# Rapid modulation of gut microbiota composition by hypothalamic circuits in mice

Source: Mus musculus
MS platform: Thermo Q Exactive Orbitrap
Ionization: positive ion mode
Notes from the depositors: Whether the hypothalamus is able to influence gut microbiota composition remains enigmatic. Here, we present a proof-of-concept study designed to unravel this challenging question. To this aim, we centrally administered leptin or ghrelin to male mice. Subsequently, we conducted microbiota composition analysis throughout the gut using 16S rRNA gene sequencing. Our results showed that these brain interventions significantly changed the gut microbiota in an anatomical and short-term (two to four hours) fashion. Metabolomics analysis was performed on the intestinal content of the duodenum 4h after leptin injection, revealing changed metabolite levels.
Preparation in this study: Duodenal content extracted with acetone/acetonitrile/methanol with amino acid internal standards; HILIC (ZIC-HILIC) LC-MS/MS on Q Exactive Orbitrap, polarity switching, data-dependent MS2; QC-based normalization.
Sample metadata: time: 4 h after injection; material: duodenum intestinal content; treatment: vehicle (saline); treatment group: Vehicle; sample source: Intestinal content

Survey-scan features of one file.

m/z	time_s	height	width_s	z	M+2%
473.2964	484	5.3e5	10	-	-
838.6277	484	5.0e5	13	-	-
83.0807	484	3.8e5	43	-	-
433.2452	484	3.6e5	20	1	-
500.3036	484	3.3e5	16	-	-
792.5884	484	2.8e5	13	-	-
408.2486	484	1.7e5	13	-	-
224.0116	484	1.2e5	53	-	-
384.1144	488	1.7e6	10	1	-
413.2753	488	1.6e6	13	-	-
336.1912	488	1.5e6	13	-	-
544.3337	488	8.1e5	13	-	-
794.6044	488	4.1e5	13	1	-
175.1076	488	2.5e5	10	-	-
92.0019	488	2.3e5	20	-	-
140.0814	488	1.2e5	17	-	-
217.1544	491	1.4e6	10	-	-
768.5869	491	7.1e5	13	1	-
387.2596	491	5.5e5	13	-	-
768.5524	491	4.9e5	13	1	-
820.6198	491	7.6e4	13	-	-
83.0403	494	3.0e5	17	-	-
157.1334	494	1.6e5	17	-	-
798.5947	494	1.1e5	13	-	-
772.5835	498	1.4e6	23	1	14
399.2601	498	8.8e5	20	1	-
800.6148	498	6.3e5	13	-	-
105.1039	498	4.4e5	17	-	-
84.3942	498	3.8e5	10	-	-
443.2857	498	3.4e5	13	-	-
815.6324	498	1.4e5	23	-	-
477.2705	498	1.4e5	13	-	-
471.2820	498	1.3e5	13	-	-
184.0723	498	1.3e5	20	-	-
346.2331	501	1.0e6	13	-	-
84.2827	501	9.9e5	13	-	-
732.5531	501	8.7e5	13	-	-
167.0834	501	8.7e5	13	-	-
631.3650	501	6.3e5	13	-	-
744.5525	501	4.0e5	19	-	-
104.1141	504	9.0e5	16	-	-
215.1390	504	8.4e5	16	-	-
889.6991	504	5.4e5	13	-	-
744.5886	504	4.0e5	23	-	-
374.2284	504	3.9e5	16	-	-
504.2827	504	3.8e5	16	-	-
431.2861	504	2.6e5	13	-	-
84.0807	507	1.4e6	19	-	-
83.0578	507	1.2e6	16	-	-
290.1603	507	7.4e5	9	-	-
205.1209	507	5.6e5	16	-	-
526.3147	507	5.0e5	29	-	-
289.1953	507	3.1e5	16	-	-
191.0849	507	2.8e5	13	-	-
85.0276	507	2.0e5	19	-	-
197.0009	507	1.3e5	19	-	-
132.0947	511	1.5e6	19	-	-
104.1120	511	1.4e6	16	-	-
442.2654	511	8.4e5	13	-	-
104.1126	511	7.3e5	19	-	-
314.2075	511	3.3e5	19	-	-
326.2071	511	2.3e5	26	-	-
204.2010	511	1.9e5	13	-	-
95.0620	511	1.8e5	26	-	-
173.1284	514	1.6e6	13	-	-
263.1387	514	1.6e6	16	1	-
359.2283	514	1.4e6	29	1	-
74.0964	514	1.3e6	16	-	-
320.1633	514	1.2e6	19	-	-
429.2709	514	9.6e5	19	1	-
463.2552	514	9.5e5	13	-	-
104.0795	514	6.5e5	22	-	-
431.2500	514	5.0e5	13	-	-
500.3062	514	4.4e5	16	-	-
762.5984	514	4.1e5	13	-	-
75.0311	514	3.9e5	13	-	-
346.1967	514	3.7e5	13	-	-
527.3181	514	3.6e5	16	-	-
405.2168	514	3.1e5	13	-	-
144.1019	514	2.6e5	13	-	-
477.2349	514	1.8e5	22	-	-
84.0656	514	1.5e5	19	-	-
144.9820	517	1.4e6	29	-	-
555.3092	517	1.3e6	10	-	-
533.3249	517	1.1e6	13	1	-
360.2124	517	9.9e5	19	-	-
182.9850	517	8.8e5	29	-	-
693.3599	517	7.8e5	13	1	-
146.9803	517	7.5e5	26	-	-
79.0290	517	6.7e5	42	-	-
60.0446	517	6.3e5	16	-	-
67.0417	517	5.7e5	39	-	-
88.0757	517	5.1e5	32	-	-
130.0973	517	4.9e5	10	-	-
417.2701	517	4.1e5	13	-	-
458.2964	517	4.1e5	13	-	-
116.1070	517	3.0e5	26	-	-
72.0806	517	2.5e5	19	-	-
425.2751	517	2.0e5	16	-	-
74.0599	517	1.5e5	22	-	-
364.1877	517	1.5e5	23	-	-
76.0757	517	1.2e5	26	-	-
156.1384	517	1.1e5	32	-	-
813.6828	520	1.4e6	13	1	-
131.0895	520	1.3e6	10	-	-
811.6675	520	1.1e6	10	-	-
126.0661	520	6.7e5	13	-	-
488.3070	520	5.6e5	16	-	-
147.1145	520	4.4e5	13	-	-
785.6515	520	4.4e5	10	-	-
88.1120	520	4.1e5	29	-	-
235.1107	520	4.0e5	16	-	-
142.1227	520	3.8e5	26	-	-
553.2932	520	3.6e5	13	-	-
787.6638	520	2.4e5	16	-	-
87.0440	520	2.4e5	10	-	-
70.0652	520	2.3e5	19	-	-
587.2816	520	2.1e5	16	-	-
128.1070	520	2.0e5	16	-	-
81.0469	520	1.6e5	23	-	-
130.1225	520	1.1e5	19	-	-
218.1385	520	8.6e4	19	-	-
731.6053	523	1.3e6	10	1	-
84.0807	523	1.3e6	29	-	-
231.1700	523	1.2e6	13	-	-
300.1913	523	8.6e5	22	-	-
150.0773	523	7.9e5	13	-	-
518.2818	523	5.8e5	10	-	-
597.2863	523	4.6e5	13	-	-
302.1494	523	4.5e5	13	-	-
159.1490	523	4.2e5	13	-	-
83.0811	523	2.8e5	22	-	-
515.3160	523	2.6e5	16	-	-
139.1632	523	2.0e5	19	-	-
224.0115	523	1.1e5	23	-	-
158.1173	523	1.0e5	23	-	-
83.0515	523	8.3e4	36	-	-
110.5217	523	7.9e4	23	-	-
161.0918	527	1.7e6	13	-	-
345.2127	527	1.4e6	16	1	-
701.5578	527	1.3e6	13	-	-
173.1283	527	1.0e6	13	-	-
132.1434	527	9.6e5	10	-	-
139.1133	527	8.3e5	22	-	-
717.5888	527	6.4e5	13	-	-
415.2545	527	5.6e5	13	-	-
141.1233	527	5.5e5	22	-	-
312.1910	527	3.7e5	16	-	-
132.1377	527	3.3e5	23	-	-
140.1253	527	2.7e5	19	-	-
184.0645	527	2.4e5	13	-	-
445.2649	527	2.4e5	22	-	-
531.3100	527	9.2e4	19	-	-
93.0448	527	7.5e4	78	-	-
90.0913	530	1.1e6	35	-	-
442.2652	530	6.5e5	13	-	-
60.0446	530	5.2e5	16	-	-
719.5686	530	2.5e5	10	-	-
330.2020	530	2.3e5	10	-	-
72.0806	530	1.9e5	13	-	-
144.0807	533	1.5e6	16	-	-
132.0809	533	1.3e6	19	-	-
118.0650	533	1.0e6	13	-	-
474.2917	533	9.4e5	10	-	-
560.3073	533	8.7e5	16	1	-
391.2003	533	5.9e5	13	-	-
383.2282	533	5.5e5	13	-	-
83.0400	533	3.6e5	39	-	-
431.2497	533	3.3e5	16	-	-
878.5340	533	2.8e5	13	1	-
69.0448	533	1.3e5	29	-	-
432.2795	533	1.0e5	48	-	-
102.1277	533	8.4e4	33	-	-
274.1757	536	7.8e5	20	-	-
346.1966	536	5.6e5	16	-	-
184.0721	536	4.6e5	26	-	-
91.0946	536	4.2e5	10	-	-
172.0965	536	3.8e5	10	-	-
182.0481	536	1.9e5	13	-	-
83.0680	536	7.5e4	26	-	-
83.0679	536	7.4e4	65	-	-
659.3390	540	4.8e5	13	1	-
223.1074	540	4.6e5	13	-	-
171.1491	540	3.8e5	16	-	-
377.1846	540	1.9e5	20	-	-
171.1127	540	1.2e5	16	-	-
476.2508	540	1.1e5	16	-	-
131.0817	540	7.5e4	26	-	-
508.3399	543	9.5e5	13	-	-
433.2656	543	5.0e5	16	-	-
630.3075	543	4.8e5	10	-	-
83.0804	543	3.3e5	29	-	-
822.4019	543	2.8e5	20	1	-
131.0908	543	1.8e5	20	-	-
512.3064	543	1.7e5	10	-	-
101.0709	543	1.1e5	33	-	-
83.0525	543	7.6e4	20	-	-
103.0865	546	8.2e5	13	-	-
267.1336	546	7.2e5	16	1	-
124.0833	546	7.0e5	13	-	-
